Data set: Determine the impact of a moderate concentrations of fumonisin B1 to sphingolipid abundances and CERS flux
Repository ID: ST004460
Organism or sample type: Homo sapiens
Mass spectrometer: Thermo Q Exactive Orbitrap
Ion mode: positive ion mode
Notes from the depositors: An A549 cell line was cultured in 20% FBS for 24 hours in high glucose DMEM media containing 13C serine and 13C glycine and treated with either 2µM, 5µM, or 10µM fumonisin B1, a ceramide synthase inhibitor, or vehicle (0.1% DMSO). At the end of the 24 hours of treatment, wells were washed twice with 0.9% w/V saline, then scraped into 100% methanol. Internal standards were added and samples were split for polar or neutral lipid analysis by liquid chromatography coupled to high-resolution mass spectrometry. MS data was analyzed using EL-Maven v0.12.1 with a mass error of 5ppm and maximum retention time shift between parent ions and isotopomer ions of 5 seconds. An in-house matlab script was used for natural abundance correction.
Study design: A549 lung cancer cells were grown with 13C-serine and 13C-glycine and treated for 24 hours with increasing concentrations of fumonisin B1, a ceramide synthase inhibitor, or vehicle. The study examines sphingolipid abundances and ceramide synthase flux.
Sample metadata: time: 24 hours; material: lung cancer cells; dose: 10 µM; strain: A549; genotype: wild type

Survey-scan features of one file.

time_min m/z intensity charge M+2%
8.61 543.419 1.6e7 1 5
8.62 565.400 1.8e7 1 4
8.62 329.243 4.0e6 1 2
8.62 519.439 2.5e6 1 6
8.66 441.219 3.8e6 1 5
8.67 501.372 4.7e6 1 5
8.67 523.354 2.3e6 1 5
8.68 419.237 4.4e6 1 5
9.39 401.342 2.1e6 1 4
9.53 803.543 1.3e7 - -
9.55 798.588 1.6e7 1 14
9.56 391.284 1.4e8 1 4
9.56 413.266 2.1e7 1 3
9.56 804.547 7.0e6 1 5
9.56 429.240 2.4e6 1 6
9.71 312.326 2.1e7 1 2
9.82 758.287 2.0e6 1 -
9.87 523.300 4.3e6 1 8
9.92 326.342 1.9e6 1 -
9.94 774.281 2.3e6 1 -
9.96 1356.802 2.7e6 1 41
9.96 1373.829 2.6e6 1 39
9.96 1378.784 2.3e6 1 43
10.00 360.324 6.4e6 1 3
10.00 675.677 4.1e6 1 11
10.01 338.342 3.6e7 1 3
10.11 884.544 5.8e6 1 15
10.11 889.500 4.2e6 1 -
10.11 849.507 2.9e6 1 16
10.11 867.518 2.1e6 1 21
10.13 725.513 4.3e6 1 10
10.13 340.357 2.3e6 1 -
10.22 540.504 6.6e6 1 7
10.22 734.500 2.1e6 1 9
10.33 623.387 3.0e6 1 8
10.36 549.488 2.0e6 1 6
10.40 775.456 2.1e6 2 -
10.41 737.507 2.0e6 - -
10.46 852.560 1.9e6 1 14
10.50 575.504 4.2e6 - -
